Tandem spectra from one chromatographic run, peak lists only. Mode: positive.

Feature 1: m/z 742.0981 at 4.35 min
++++, 50-100%: m/z 357.0054, 622.0557
+++, 20-50%: m/z 594.0604, 623.0546
++, 5-20%: m/z 375.0159, 398.0075, 505.0221, 579.0354, 583.0676, 595.0532, 611.0646, 612.0692, 639.0573, 640.0653
+, 0-5%: m/z 147.0439, 257.0804, 338.9926, 358.0109, 373.0021, 374.0123, 506.0261, 610.0531

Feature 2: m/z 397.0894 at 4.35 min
++++, 50-100%: m/z 357.0053, 375.0159
++, 5-20%: m/z 98.0968, 247.9975, 271.0135, 329.0105, 338.9934, 355.0114, 355.9983, 369.9775, 374.0084
+, 0-5%: m/z 253.0034, 312.1192, 331.9987

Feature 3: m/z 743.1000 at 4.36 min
++++, 50-100%: m/z 357.0055, 622.0554, 623.0529
+++, 20-50%: m/z 375.0159, 594.0602
++, 5-20%: m/z 338.9947, 358.0106, 376.0201, 398.0097, 505.0220, 506.0246, 579.0325, 583.0684, 584.0721, 595.0547, 608.0832, 611.0657, 612.0693, 613.0724, 624.0526, 639.0583, 640.0643, 641.0635
+, 0-5%: m/z 147.0443, 229.0859, 257.0808, 285.0741, 345.0032, 370.9834, 374.0135, 399.0111, 519.0361, 580.0398, 610.0505

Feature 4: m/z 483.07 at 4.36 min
++++, 50-100%: m/z 359.0059, 377.0166
++, 5-20%: m/z 331.0103, 340.9940, 358.0073, 360.0086, 376.0187, 378.0183

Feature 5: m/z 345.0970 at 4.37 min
++++, 50-100%: m/z 163.0389, 167.0339, 229.0861, 257.0808
+++, 20-50%: m/z 285.0758
++, 5-20%: m/z 107.0494, 168.0379, 209.0442, 230.0888, 258.0847
+, 0-5%: m/z 164.0428, 181.0497

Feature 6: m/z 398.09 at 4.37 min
++++, 50-100%: m/z 357.0057, 375.0164
++, 5-20%: m/z 329.0104, 338.9940, 358.0093, 374.0090, 376.0203
+, 0-5%: m/z 355.9981, 369.9776

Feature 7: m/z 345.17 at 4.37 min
++++, 50-100%: m/z 163.0390, 167.0339, 229.0860, 257.0809
+++, 20-50%: m/z 285.0757
++, 5-20%: m/z 107.0495, 168.0374, 209.0444, 230.0893, 258.0841
+, 0-5%: m/z 164.0425

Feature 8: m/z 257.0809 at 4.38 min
++++, 50-100%: m/z 163.0389, 229.0860
++, 5-20%: m/z 230.0894, 257.0808
+, 0-5%: m/z 164.0423

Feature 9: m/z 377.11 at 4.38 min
++++, 50-100%: m/z 167.0339, 168.0372, 260.0998
+++, 20-50%: m/z 163.0389, 164.0423, 259.0965, 261.1021, 288.0947, 316.0895
++, 5-20%: m/z 137.0596, 138.0631, 165.0438, 169.0387, 209.0444, 210.0482, 218.0527, 256.0691, 287.0909, 289.0973, 301.0657, 317.0926
+, 0-5%: m/z 149.0596, 150.0628, 182.0531, 217.0495, 228.0739, 257.0732, 284.0630, 302.0680, 315.0854, 355.0081

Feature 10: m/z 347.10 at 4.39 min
++++, 50-100%: m/z 167.0337, 168.0370, 230.0890, 258.0837
+++, 20-50%: m/z 163.0387, 164.0421, 229.0855, 231.0915, 286.0786
++, 5-20%: m/z 107.0492, 108.0526, 165.0437, 169.0386, 257.0803, 259.0863, 285.0753, 287.0814
+, 0-5%: m/z 181.0496, 209.0437, 210.0477, 287.0540

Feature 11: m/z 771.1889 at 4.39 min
++++, 50-100%: m/z 397.0891, 652.0649
+++, 20-50%: m/z 357.0049, 609.0467, 637.0446
++, 5-20%: m/z 309.0751, 370.9829, 374.0096, 375.0173, 387.0149, 398.0864, 505.0215, 535.0303, 581.0488, 613.0757, 624.0706, 634.0536, 641.0692, 642.0789, 651.0592, 669.0620, 670.0767
+, 0-5%: m/z 61.9171, 123.8833, 132.8673, 167.0679, 267.0663, 405.0229, 502.7041, 690.1175, 737.9047

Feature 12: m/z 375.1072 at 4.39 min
++++, 50-100%: m/z 167.0337, 259.0962
+++, 20-50%: m/z 163.0388, 287.0909
++, 5-20%: m/z 137.0594, 168.0379, 209.0446, 217.0495, 255.0643, 260.0993, 300.0614, 315.0858
+, 0-5%: m/z 149.0598, 164.0424, 181.0496, 193.0491, 227.0701, 288.0947

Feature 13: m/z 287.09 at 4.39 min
++++, 50-100%: m/z 163.0387, 259.0961
+++, 20-50%: m/z 147.0439, 167.0337, 287.0909
++, 5-20%: m/z 164.0420, 227.0700, 230.0891, 260.0995
+, 0-5%: m/z 199.0750, 244.0731

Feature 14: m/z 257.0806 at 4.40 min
++++, 50-100%: m/z 163.0388, 229.0857
+++, 20-50%: m/z 230.0891
++, 5-20%: m/z 164.0421, 257.0805
+, 0-5%: m/z 135.0440

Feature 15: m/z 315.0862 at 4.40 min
++++, 50-100%: m/z 259.0963, 300.0625, 315.0860
+++, 20-50%: m/z 163.0388
++, 5-20%: m/z 167.0338, 217.0494, 227.0702, 255.0649, 260.0991, 283.0598, 287.0907, 301.0662
+, 0-5%: m/z 149.0599, 299.0542

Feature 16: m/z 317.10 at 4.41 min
++++, 50-100%: m/z 197.0443, 301.0659
+++, 20-50%: m/z 302.0691
++, 5-20%: m/z 147.0440, 182.0208, 198.0477, 300.0612
+, 0-5%: m/z 200.0311, 260.0997

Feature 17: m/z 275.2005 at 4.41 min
++++, 50-100%: m/z 105.0701, 119.0856, 133.1011, 147.1167, 275.2003
+++, 20-50%: m/z 55.0549, 57.0706, 67.0548, 79.0547, 81.0703, 85.0652, 91.0546, 93.0702, 95.0859, 107.0494, 107.0857, 109.1013, 121.1012, 131.0855, 145.1010, 149.0959, 159.1166, 161.1322, 173.1324
++, 5-20%: m/z 69.0705, 71.0497, 83.0860, 117.0699, 135.0805, 137.0960, 157.1010, 163.1114, 171.1167, 175.1116, 187.1114, 257.1897

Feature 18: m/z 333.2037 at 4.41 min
++++, 50-100%: m/z 137.0596, 163.0388, 167.0337, 259.0961, 333.2030
+++, 20-50%: m/z 287.0908
++, 5-20%: m/z 165.0545, 181.0494, 193.0495, 197.0441, 209.0437, 255.0645, 260.0983, 315.0867
+, 0-5%: m/z 125.0592, 138.0628, 153.0545, 161.0235, 227.0707, 256.0725, 302.0389

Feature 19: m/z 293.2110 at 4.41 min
++++, 50-100%: m/z 55.0549, 57.0705, 67.0548, 79.0547, 81.0703, 95.0495, 107.0493, 107.0858, 137.0960, 149.0960
+++, 20-50%: m/z 69.0704, 83.0859, 85.0652, 91.0545, 93.0702, 95.0858, 97.1015, 105.0701, 109.1013, 119.0856, 121.1013, 125.0961, 131.0854, 133.1010, 145.1010, 147.1167, 151.1117, 163.1116, 191.1427, 211.1116
++, 5-20%: m/z 117.0700, 135.0805, 138.0993, 150.0991, 175.1116, 275.2008

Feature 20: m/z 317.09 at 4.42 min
++++, 50-100%: m/z 301.0662
+++, 20-50%: m/z 302.0685
++, 5-20%: m/z 197.0445, 300.0613, 317.0922

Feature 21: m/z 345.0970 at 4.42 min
++++, 50-100%: m/z 163.0390, 167.0340, 229.0861, 257.0811
+++, 20-50%: m/z 285.0758
++, 5-20%: m/z 107.0496, 230.0893, 258.0844, 315.0504, 345.0972
+, 0-5%: m/z 168.0375, 209.0444, 330.0726

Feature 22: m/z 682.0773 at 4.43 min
++++, 50-100%: m/z 639.0591
+++, 20-50%: m/z 624.0360, 640.0624, 682.0774
++, 5-20%: m/z 596.0413, 625.0417, 667.0567, 668.0619
+, 0-5%: m/z 387.0171, 666.0511

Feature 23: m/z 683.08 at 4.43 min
++++, 50-100%: m/z 625.0427, 639.0599, 640.0630, 668.0625
+++, 20-50%: m/z 624.0367
++, 5-20%: m/z 387.0167, 596.0422, 597.0459, 626.0467, 641.0651, 667.0546, 669.0666, 683.0807
+, 0-5%: m/z 653.0413

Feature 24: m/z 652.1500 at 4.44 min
++++, 50-100%: m/z 638.1009
+++, 20-50%: m/z 610.1048, 637.0958
++, 5-20%: m/z 337.0690, 338.0727, 551.0918, 567.0862, 581.1027, 593.0966, 594.0914, 595.0868, 609.0980, 623.0800, 636.1133

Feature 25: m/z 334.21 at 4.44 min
++++, 50-100%: m/z 300.0633, 315.0857
++, 5-20%: m/z 74.8968, 214.0053

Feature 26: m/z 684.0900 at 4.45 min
++++, 50-100%: m/z 625.0422, 626.0451, 640.0624, 668.0616, 669.0648
+++, 20-50%: m/z 627.0453, 641.0644, 670.0635
++, 5-20%: m/z 313.0706, 359.9776, 387.0173, 389.0202, 401.9886, 407.0279, 597.0445, 639.0589, 684.0823
+, 0-5%: m/z 373.0003, 388.0193, 598.0450, 642.0660, 653.0405

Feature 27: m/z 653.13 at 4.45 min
++++, 50-100%: m/z 610.1060, 638.1011, 653.1235
+++, 20-50%: m/z 637.0948, 639.1049
++, 5-20%: m/z 551.0892, 567.0864, 581.1023, 595.0876, 609.0984, 611.1130
+, 0-5%: m/z 594.0892, 623.0754

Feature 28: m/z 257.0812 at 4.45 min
++++, 50-100%: m/z 163.0391, 229.0862
++, 5-20%: m/z 230.0895, 257.0809
+, 0-5%: m/z 121.0287, 164.0425

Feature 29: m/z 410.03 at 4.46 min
++++, 50-100%: m/z 387.0167
+++, 20-50%: m/z 405.0274
++, 5-20%: m/z 357.9776, 369.0040, 385.9727, 388.0198, 390.0037
+, 0-5%: m/z 406.0300

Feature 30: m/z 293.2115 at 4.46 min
++++, 50-100%: m/z 95.0497, 137.0962, 149.0962, 151.1118
+++, 20-50%: m/z 55.0550, 57.0706, 67.0549, 69.0706, 79.0548, 81.0706, 83.0861, 91.0548, 93.0705, 95.0859, 97.1016, 105.0703, 107.0496, 107.0858, 109.1018, 119.0861, 121.1014, 133.1013, 145.1013, 163.1115, 275.2004, 293.2104
++, 5-20%: m/z 71.0861, 85.0653, 109.0649, 111.0808, 117.0701, 125.0963, 131.0856, 147.1167, 165.1277, 223.1333

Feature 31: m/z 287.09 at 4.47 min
++++, 50-100%: m/z 147.0442, 167.0340
+++, 20-50%: m/z 287.0916
++, 5-20%: m/z 163.0390, 168.0373, 230.0897, 259.0968
+, 0-5%: m/z 119.0495, 123.0444, 148.0474, 164.0421, 185.0442, 193.0497, 201.0546

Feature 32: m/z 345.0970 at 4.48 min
++++, 50-100%: m/z 163.0389, 167.0338, 229.0859, 257.0807, 330.0735, 345.0966
+++, 20-50%: m/z 285.0755
++, 5-20%: m/z 107.0494, 168.0369, 209.0444, 230.0895, 315.0495, 331.0763
+, 0-5%: m/z 164.0421, 181.0500, 241.1587, 258.0850

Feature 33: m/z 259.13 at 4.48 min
++++, 50-100%: m/z 213.1273
+++, 20-50%: m/z 171.0803, 241.1221
++, 5-20%: m/z 159.0803, 164.0423, 173.0960, 198.1042, 199.0754, 199.1116, 201.0908, 203.0702, 214.1307, 215.1430, 217.0859, 230.0892, 242.1257, 259.1327
+, 0-5%: m/z 59.0499, 149.0599, 163.0387, 172.0841, 223.1116, 231.0916

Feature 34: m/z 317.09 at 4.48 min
++++, 50-100%: m/z 301.0661
+++, 20-50%: m/z 197.0445, 302.0686
++, 5-20%: m/z 300.0611, 317.0926

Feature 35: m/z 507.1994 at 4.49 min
++++, 50-100%: m/z 268.1447, 385.1611
+++, 20-50%: m/z 367.1530
++, 5-20%: m/z 60.9877, 69.9906, 96.9069, 101.9130, 133.0267, 136.0620, 171.8419, 223.1466, 240.7685, 253.1227, 269.1521, 277.8731, 357.1683

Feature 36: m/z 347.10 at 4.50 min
++++, 50-100%: m/z 331.0765
+++, 20-50%: m/z 316.0531, 332.0787, 347.1022
++, 5-20%: m/z 317.0552, 330.0723
+, 0-5%: m/z 167.0338, 230.0892

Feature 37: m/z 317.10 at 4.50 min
++++, 50-100%: m/z 197.0444, 301.0660
+++, 20-50%: m/z 302.0691
++, 5-20%: m/z 147.0439, 198.0476, 300.0608
+, 0-5%: m/z 182.0210, 200.0314

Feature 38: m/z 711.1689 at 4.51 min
++++, 50-100%: m/z 367.0780, 654.0456, 669.0703
+++, 20-50%: m/z 65.0693, 352.0551, 682.0374
++, 5-20%: m/z 457.1510, 626.0520, 697.0671
+, 0-5%: m/z 61.0768, 65.0723, 310.1237

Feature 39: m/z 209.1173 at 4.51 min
++++, 50-100%: m/z 178.0987, 194.0935
+++, 20-50%: m/z 162.0674, 177.0909, 179.0701, 181.0858, 193.0859, 209.1170
++, 5-20%: m/z 105.0701, 117.9597, 121.0649, 133.0648, 135.0805, 146.0725, 147.0806, 149.0597, 149.0960, 151.0753, 163.0752, 165.0544, 165.0909, 166.0624, 168.0781, 179.1031, 195.0970
+, 0-5%: m/z 91.0545, 117.0701, 137.0597, 147.0439, 182.0894, 203.9382

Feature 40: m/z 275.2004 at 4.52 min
++++, 50-100%: m/z 105.0701, 119.0856, 133.1011, 147.1167, 159.1166, 275.2003
+++, 20-50%: m/z 67.0548, 69.0704, 71.0861, 79.0546, 81.0703, 91.0546, 93.0702, 95.0858, 99.0808, 107.0493, 107.0859, 131.0854, 145.1012, 161.0962, 163.1114, 175.1121, 177.1274, 257.1895
++, 5-20%: m/z 55.0549, 57.0705, 83.0859, 109.1011, 117.0698, 121.1011, 151.1116, 161.1324, 173.1322, 187.1117, 201.1271, 229.1951

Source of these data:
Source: Euphorbiaceae
Acquired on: Q-Exactive Plus
Preparation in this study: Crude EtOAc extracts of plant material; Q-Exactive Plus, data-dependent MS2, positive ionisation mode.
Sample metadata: method: Q-Exactive Plus, ddMS2, positive mode; material: plant crude extract; setting: New Caledonia; extract: ethyl acetate
Study: New Caledonian Euphorbiaceae part1
